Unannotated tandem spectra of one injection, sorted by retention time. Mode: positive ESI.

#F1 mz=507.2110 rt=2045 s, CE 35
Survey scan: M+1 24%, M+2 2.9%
abundant (> 50 %): m/z 328.2571, 327.1591
less abundant (15–50 %): m/z 489.2548
low abundance (≤ 15 %): m/z 497.9333, 471.1885, 376.1786, 359.1454, 344.7140, 207.1058, 188.9316

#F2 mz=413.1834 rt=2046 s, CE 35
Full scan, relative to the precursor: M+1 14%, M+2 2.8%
abundant (> 50 %): m/z 395.2867, 251.1505, 233.1170
less abundant (15–50 %): m/z 161.1105
low abundance (≤ 15 %): m/z 403.7267, 369.1434, 367.1606, 325.3055, 291.1364, 207.2217

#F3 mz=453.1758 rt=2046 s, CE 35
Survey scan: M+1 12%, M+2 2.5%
abundant (> 50 %): m/z 435.1894
low abundance (≤ 15 %): m/z 436.2940, 417.2516, 291.1595, 273.1249

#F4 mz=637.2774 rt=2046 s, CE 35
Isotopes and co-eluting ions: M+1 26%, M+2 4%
abundant (> 50 %): m/z 412.9304, 251.0337, 233.0345
less abundant (15–50 %): m/z 619.0760, 475.2170, 474.2796, 394.8024
low abundance (≤ 15 %): m/z 505.0958, 473.2656, 327.1053

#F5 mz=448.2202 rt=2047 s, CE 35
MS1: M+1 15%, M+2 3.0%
abundant (> 50 %): m/z 287.0722
low abundance (≤ 15 %): m/z 431.1720, 413.9859, 413.3288, 317.1327

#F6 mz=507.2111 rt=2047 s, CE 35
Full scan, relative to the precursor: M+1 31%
abundant (> 50 %): m/z 328.3051, 327.1529
less abundant (15–50 %): m/z 489.4498, 345.1168
low abundance (≤ 15 %): m/z 488.4665, 377.1082, 375.3028, 359.2248, 267.0169, 207.1787

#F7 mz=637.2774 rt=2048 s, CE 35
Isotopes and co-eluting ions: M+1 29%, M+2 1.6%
abundant (> 50 %): m/z 412.8824, 251.0422, 233.0433
less abundant (15–50 %): m/z 619.1926, 475.3015, 474.2515, 394.9724
low abundance (≤ 15 %): m/z 473.1871, 394.2757, 327.2518

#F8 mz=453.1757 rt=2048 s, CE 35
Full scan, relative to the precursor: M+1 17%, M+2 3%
abundant (> 50 %): m/z 435.2503
low abundance (≤ 15 %): m/z 436.2664, 417.1790, 291.2218, 273.0844

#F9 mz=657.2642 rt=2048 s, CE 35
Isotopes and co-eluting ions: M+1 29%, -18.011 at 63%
abundant (> 50 %): m/z 207.0954
less abundant (15–50 %): m/z 579.3587, 396.9717, 189.0650
low abundance (≤ 15 %): m/z 613.3316, 569.3768, 481.2939, 414.9076, 379.2026, 206.2364

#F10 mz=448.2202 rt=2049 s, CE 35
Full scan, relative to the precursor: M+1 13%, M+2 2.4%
abundant (> 50 %): m/z 287.0582
low abundance (≤ 15 %): m/z 431.1644, 413.9333, 413.0620

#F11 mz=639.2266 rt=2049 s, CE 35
abundant (> 50 %): m/z 207.0033
less abundant (15–50 %): m/z 189.0791
low abundance (≤ 15 %): m/z 621.1578, 414.1131, 413.2875, 297.1086, 252.0943, 251.0586, 234.1173, 233.0911

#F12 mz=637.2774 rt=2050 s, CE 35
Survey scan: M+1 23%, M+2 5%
abundant (> 50 %): m/z 412.8770, 251.1229, 233.0148
less abundant (15–50 %): m/z 619.2552, 475.2465, 474.2320, 394.9771
low abundance (≤ 15 %): m/z 473.2388, 412.1476, 394.2426

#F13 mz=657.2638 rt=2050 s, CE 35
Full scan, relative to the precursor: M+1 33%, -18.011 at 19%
abundant (> 50 %): m/z 206.9454
less abundant (15–50 %): m/z 397.0980, 189.1188
low abundance (≤ 15 %): m/z 613.3595, 579.3801, 569.2322, 481.2698, 414.9776, 379.0307, 248.9431

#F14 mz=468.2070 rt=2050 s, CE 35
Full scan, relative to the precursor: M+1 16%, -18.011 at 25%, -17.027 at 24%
abundant (> 50 %): m/z 451.3366, 450.7007
less abundant (15–50 %): m/z 306.2396, 305.2808
low abundance (≤ 15 %): m/z 449.3827, 433.3594, 432.6612, 414.7821, 397.3351, 307.2797

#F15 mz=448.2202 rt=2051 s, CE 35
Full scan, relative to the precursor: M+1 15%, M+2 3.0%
abundant (> 50 %): m/z 287.0346
low abundance (≤ 15 %): m/z 431.1562, 413.8841, 413.0584, 317.0945

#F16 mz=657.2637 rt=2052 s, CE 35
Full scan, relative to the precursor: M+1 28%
abundant (> 50 %): m/z 207.0434
less abundant (15–50 %): m/z 414.9319, 397.0388, 189.1076
low abundance (≤ 15 %): m/z 613.3499, 579.3526, 481.2495, 432.9039, 379.1833, 276.9854

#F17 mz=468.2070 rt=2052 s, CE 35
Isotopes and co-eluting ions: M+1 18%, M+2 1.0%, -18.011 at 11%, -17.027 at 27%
abundant (> 50 %): m/z 451.2788
less abundant (15–50 %): m/z 450.5461, 305.2856
low abundance (≤ 15 %): m/z 449.3329, 432.9197, 425.0905, 414.6831, 366.7334, 360.7445, 306.2963

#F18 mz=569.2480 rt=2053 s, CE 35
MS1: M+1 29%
abundant (> 50 %): m/z 207.0204
less abundant (15–50 %): m/z 188.9983
low abundance (≤ 15 %): m/z 551.1520, 407.2352, 389.2781

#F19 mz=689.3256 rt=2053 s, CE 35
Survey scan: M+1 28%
abundant (> 50 %): m/z 482.8877, 294.8466, 207.1093
less abundant (15–50 %): m/z 671.0588, 302.7214
low abundance (≤ 15 %): m/z 523.3030, 513.2679, 464.6978, 312.9786, 285.1638

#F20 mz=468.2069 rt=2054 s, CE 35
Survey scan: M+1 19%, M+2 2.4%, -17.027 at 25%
abundant (> 50 %): m/z 451.1441, 450.5196
less abundant (15–50 %): m/z 432.4591, 415.1115, 414.3872, 306.1515, 305.2142
low abundance (≤ 15 %): m/z 433.0752, 397.4391, 396.7998

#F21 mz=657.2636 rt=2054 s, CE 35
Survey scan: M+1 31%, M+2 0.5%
abundant (> 50 %): m/z 208.1323, 206.9925
less abundant (15–50 %): m/z 398.1133, 396.9937, 190.0778, 188.9657
low abundance (≤ 15 %): m/z 482.2477, 416.3986, 415.7905, 414.8578

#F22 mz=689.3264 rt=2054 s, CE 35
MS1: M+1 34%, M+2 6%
abundant (> 50 %): m/z 482.6924, 295.1064, 206.9999
less abundant (15–50 %): m/z 670.9977, 513.3456, 339.0458, 302.8263, 294.2848, 258.8599
low abundance (≤ 15 %): m/z 285.2113

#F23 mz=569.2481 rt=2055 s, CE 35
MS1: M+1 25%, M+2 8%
abundant (> 50 %): m/z 207.0036
less abundant (15–50 %): m/z 189.0641
low abundance (≤ 15 %): m/z 551.1166, 437.4482, 407.0776, 363.1386

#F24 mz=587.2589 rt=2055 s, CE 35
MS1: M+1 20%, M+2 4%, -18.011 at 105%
abundant (> 50 %): m/z 207.0417
less abundant (15–50 %): m/z 189.0850
low abundance (≤ 15 %): m/z 569.1292, 455.2006, 425.2490, 424.3492, 423.2344, 345.2877, 339.2924, 219.0370

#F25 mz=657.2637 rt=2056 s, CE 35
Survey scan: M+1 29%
abundant (> 50 %): m/z 208.0966, 207.0504
less abundant (15–50 %): m/z 398.0940, 190.1056, 188.9767
low abundance (≤ 15 %): m/z 614.4416, 482.3879, 416.0781, 415.1382, 396.8344

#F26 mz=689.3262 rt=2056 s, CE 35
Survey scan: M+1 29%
abundant (> 50 %): m/z 295.0862, 207.0770
less abundant (15–50 %): m/z 513.2770, 482.9059, 350.7908, 332.8347, 303.0190, 285.1851, 258.8668
low abundance (≤ 15 %): m/z 339.2264

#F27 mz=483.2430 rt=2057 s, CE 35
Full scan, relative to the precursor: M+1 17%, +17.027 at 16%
abundant (> 50 %): m/z 465.2452
less abundant (15–50 %): m/z 439.1653, 351.0889, 321.1889, 288.9023, 207.1407
low abundance (≤ 15 %): m/z 447.1472, 441.7550, 303.2627, 174.8646

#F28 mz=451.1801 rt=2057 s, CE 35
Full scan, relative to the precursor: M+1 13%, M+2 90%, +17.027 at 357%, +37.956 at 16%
abundant (> 50 %): m/z 289.1440
less abundant (15–50 %): m/z 433.2456, 391.2285, 167.1078
low abundance (≤ 15 %): m/z 415.2157, 361.3049, 334.9635, 287.2101, 270.9761, 167.9670

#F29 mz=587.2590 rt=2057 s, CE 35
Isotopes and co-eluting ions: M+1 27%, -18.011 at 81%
abundant (> 50 %): m/z 207.0005
less abundant (15–50 %): m/z 189.0026
low abundance (≤ 15 %): m/z 569.2658, 455.2538, 425.2894, 424.3466, 423.2851, 339.0584

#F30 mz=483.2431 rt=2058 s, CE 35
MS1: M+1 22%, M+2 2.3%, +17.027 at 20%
abundant (> 50 %): m/z 465.1637
less abundant (15–50 %): m/z 321.0866
low abundance (≤ 15 %): m/z 446.9353, 441.8919, 437.2203, 415.1632, 361.1439, 340.4075, 303.2267, 188.9460

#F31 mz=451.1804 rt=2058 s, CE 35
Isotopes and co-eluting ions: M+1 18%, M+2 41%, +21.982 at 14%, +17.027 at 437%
abundant (> 50 %): m/z 289.1288
less abundant (15–50 %): m/z 433.2348, 391.3463, 167.1298
low abundance (≤ 15 %): m/z 407.0643, 366.3984, 335.1436, 286.9939, 271.2733, 168.1777

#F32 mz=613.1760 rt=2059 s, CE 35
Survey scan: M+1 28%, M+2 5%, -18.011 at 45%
abundant (> 50 %): m/z 595.1048, 577.0676
low abundance (≤ 15 %): m/z 559.2054, 541.0640, 493.0540, 475.0153, 457.2518, 451.1331, 206.9785, 189.2079

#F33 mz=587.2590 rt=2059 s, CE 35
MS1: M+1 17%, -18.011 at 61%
abundant (> 50 %): m/z 207.0829
less abundant (15–50 %): m/z 189.0953
low abundance (≤ 15 %): m/z 569.1371, 551.0560, 511.2868, 455.2265, 425.3246, 424.3497, 423.2965, 338.9879

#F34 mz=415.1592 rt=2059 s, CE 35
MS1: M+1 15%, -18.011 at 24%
abundant (> 50 %): m/z 397.2786
less abundant (15–50 %): m/z 396.4309, 387.2259, 378.9601, 369.1632, 276.9331, 275.2318, 167.0475, 149.0556
low abundance (≤ 15 %): m/z 231.0224

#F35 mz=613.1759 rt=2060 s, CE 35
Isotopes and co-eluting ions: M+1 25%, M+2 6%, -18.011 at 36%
abundant (> 50 %): m/z 595.1124, 577.1730
low abundance (≤ 15 %): m/z 594.4784, 559.0828, 493.1920, 475.1500, 457.1760, 451.2437, 433.1541, 207.0443

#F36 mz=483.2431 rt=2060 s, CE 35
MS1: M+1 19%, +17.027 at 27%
abundant (> 50 %): m/z 465.1191
less abundant (15–50 %): m/z 441.8065, 320.9291, 303.0306
low abundance (≤ 15 %): m/z 451.3921, 447.0653, 439.1898, 435.0850, 423.3228, 147.0074

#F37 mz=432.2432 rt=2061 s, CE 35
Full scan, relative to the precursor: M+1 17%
abundant (> 50 %): m/z 253.1174
low abundance (≤ 15 %): m/z 147.0341, 132.9957

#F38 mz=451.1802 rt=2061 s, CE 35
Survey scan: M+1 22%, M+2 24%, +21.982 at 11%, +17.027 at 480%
abundant (> 50 %): m/z 289.1284
less abundant (15–50 %): m/z 433.1726, 391.4014, 335.0486, 168.0329, 167.0764
low abundance (≤ 15 %): m/z 407.1211, 331.2145, 303.2504, 180.9825

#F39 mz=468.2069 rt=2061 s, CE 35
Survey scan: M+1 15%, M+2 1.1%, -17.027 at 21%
abundant (> 50 %): m/z 451.4554
less abundant (15–50 %): m/z 415.9905
low abundance (≤ 15 %): m/z 449.9305, 433.9261, 432.9765, 415.0715, 397.4296, 308.2719, 307.1536, 289.0475

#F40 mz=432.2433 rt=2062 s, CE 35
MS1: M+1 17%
abundant (> 50 %): m/z 253.0993
low abundance (≤ 15 %): m/z 147.0443, 133.0683

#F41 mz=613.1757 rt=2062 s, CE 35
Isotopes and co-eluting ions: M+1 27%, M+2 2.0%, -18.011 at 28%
abundant (> 50 %): m/z 595.0999, 577.2230
low abundance (≤ 15 %): m/z 559.1687, 541.2047, 492.9695, 475.1508, 457.1992, 451.1257, 415.3030, 207.2187

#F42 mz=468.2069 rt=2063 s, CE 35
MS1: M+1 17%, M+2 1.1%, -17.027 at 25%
abundant (> 50 %): m/z 451.4898
less abundant (15–50 %): m/z 450.4622, 433.9110, 416.0854
low abundance (≤ 15 %): m/z 433.1268, 415.1194, 398.1109, 325.1994, 307.1433, 293.1586

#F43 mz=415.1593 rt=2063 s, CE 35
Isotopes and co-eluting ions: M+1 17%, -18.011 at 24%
abundant (> 50 %): m/z 397.0724, 167.0397
less abundant (15–50 %): m/z 396.3608, 387.1775, 379.0741, 368.6841, 339.3074, 259.0012, 257.1492, 138.9006

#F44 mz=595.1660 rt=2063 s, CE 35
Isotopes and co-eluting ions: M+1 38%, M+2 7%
abundant (> 50 %): m/z 577.1069
less abundant (15–50 %): m/z 559.2030, 529.1426, 457.1257, 271.1021
low abundance (≤ 15 %): m/z 541.1115, 523.1916, 511.1639, 499.1110, 475.1458

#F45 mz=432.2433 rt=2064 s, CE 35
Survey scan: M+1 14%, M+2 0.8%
abundant (> 50 %): m/z 253.0356
low abundance (≤ 15 %): m/z 147.0546, 133.0602

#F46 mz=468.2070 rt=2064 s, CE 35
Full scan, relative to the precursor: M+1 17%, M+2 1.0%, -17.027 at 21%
abundant (> 50 %): m/z 451.2409
less abundant (15–50 %): m/z 451.9756, 450.4836, 433.9243, 415.9183, 414.9881, 397.9898, 307.1220, 293.1900
low abundance (≤ 15 %): m/z 433.1236

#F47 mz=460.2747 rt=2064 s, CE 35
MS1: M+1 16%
abundant (> 50 %): m/z 253.1677
low abundance (≤ 15 %): m/z 177.0614, 147.0672, 133.0056

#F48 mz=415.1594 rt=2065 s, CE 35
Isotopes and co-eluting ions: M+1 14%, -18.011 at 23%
abundant (> 50 %): m/z 397.0730, 167.0769
less abundant (15–50 %): m/z 387.1225, 379.2120, 257.2047
low abundance (≤ 15 %): m/z 396.3590, 369.2925, 338.9777, 276.9587, 275.0685

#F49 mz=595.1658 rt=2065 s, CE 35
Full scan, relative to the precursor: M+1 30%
abundant (> 50 %): m/z 577.1032
less abundant (15–50 %): m/z 559.1433, 457.1911
low abundance (≤ 15 %): m/z 541.2047, 529.2107, 523.1580, 511.1983, 481.1870, 475.1865, 271.0724

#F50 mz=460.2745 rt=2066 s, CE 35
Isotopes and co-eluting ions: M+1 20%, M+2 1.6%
abundant (> 50 %): m/z 253.0992
low abundance (≤ 15 %): m/z 208.9881, 177.0187, 147.0277, 133.0435

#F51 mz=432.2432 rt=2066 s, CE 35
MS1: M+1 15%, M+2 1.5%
abundant (> 50 %): m/z 254.0543, 253.0496
low abundance (≤ 15 %): m/z 415.0845, 271.0790, 177.0274, 147.0369, 133.0613

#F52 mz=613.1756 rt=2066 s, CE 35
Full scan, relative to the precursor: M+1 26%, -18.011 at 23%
abundant (> 50 %): m/z 596.1106, 578.1995
less abundant (15–50 %): m/z 560.1190
low abundance (≤ 15 %): m/z 567.3122, 549.6639, 493.3207, 476.2888, 452.1051, 450.2747, 416.2216

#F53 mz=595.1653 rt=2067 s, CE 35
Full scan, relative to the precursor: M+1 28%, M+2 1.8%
abundant (> 50 %): m/z 577.0906
less abundant (15–50 %): m/z 559.1309, 457.1008
low abundance (≤ 15 %): m/z 541.2524, 529.1558, 523.2640, 511.2105, 499.2474, 475.1097, 271.0812

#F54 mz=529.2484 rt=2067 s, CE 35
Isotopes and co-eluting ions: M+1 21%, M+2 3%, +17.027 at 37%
abundant (> 50 %): m/z 511.1479
less abundant (15–50 %): m/z 520.0850, 444.9812, 367.2252, 352.9654, 207.1040
low abundance (≤ 15 %): m/z 489.9247, 334.8797, 313.1057, 191.1296

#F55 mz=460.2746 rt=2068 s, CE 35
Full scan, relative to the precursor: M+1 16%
abundant (> 50 %): m/z 253.0719
low abundance (≤ 15 %): m/z 177.0443, 147.0351, 133.0823

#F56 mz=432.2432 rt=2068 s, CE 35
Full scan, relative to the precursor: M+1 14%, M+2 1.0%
abundant (> 50 %): m/z 254.1726, 253.0661
low abundance (≤ 15 %): m/z 415.3271, 177.1823, 148.0215, 147.0979, 133.0375

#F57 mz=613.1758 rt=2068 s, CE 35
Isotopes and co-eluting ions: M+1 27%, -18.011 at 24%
abundant (> 50 %): m/z 596.1642, 578.2209
low abundance (≤ 15 %): m/z 599.3378, 570.5832, 568.0347, 562.9680, 559.9982, 475.9531, 406.3421, 313.8152

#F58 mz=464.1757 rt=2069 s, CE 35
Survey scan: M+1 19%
abundant (> 50 %): m/z 338.8033, 320.8188
less abundant (15–50 %): m/z 320.1143, 162.8646
low abundance (≤ 15 %): m/z 446.4858, 356.1126, 302.8861, 302.1075, 252.7779, 144.9727

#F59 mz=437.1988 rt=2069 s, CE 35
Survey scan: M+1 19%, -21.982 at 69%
abundant (> 50 %): m/z 275.1687
low abundance (≤ 15 %): m/z 317.2168, 276.1802

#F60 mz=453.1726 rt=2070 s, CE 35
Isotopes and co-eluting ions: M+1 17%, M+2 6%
abundant (> 50 %): m/z 435.2836, 291.0627
low abundance (≤ 15 %): m/z 436.2525, 434.2486, 407.0781, 377.3741, 322.9286, 311.3359, 297.0131, 205.2186

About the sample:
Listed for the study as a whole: Petroselinum crispum, blank sample
Mass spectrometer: LTQ-FT (Thermo Fisher Scientific)
Run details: treatment: greenhouse grown, 15N labeled; organism: Petroselinum crispum; cultivar: Paramount; tissue: shoot
Title: LC-MS analysis of parsley
Accession: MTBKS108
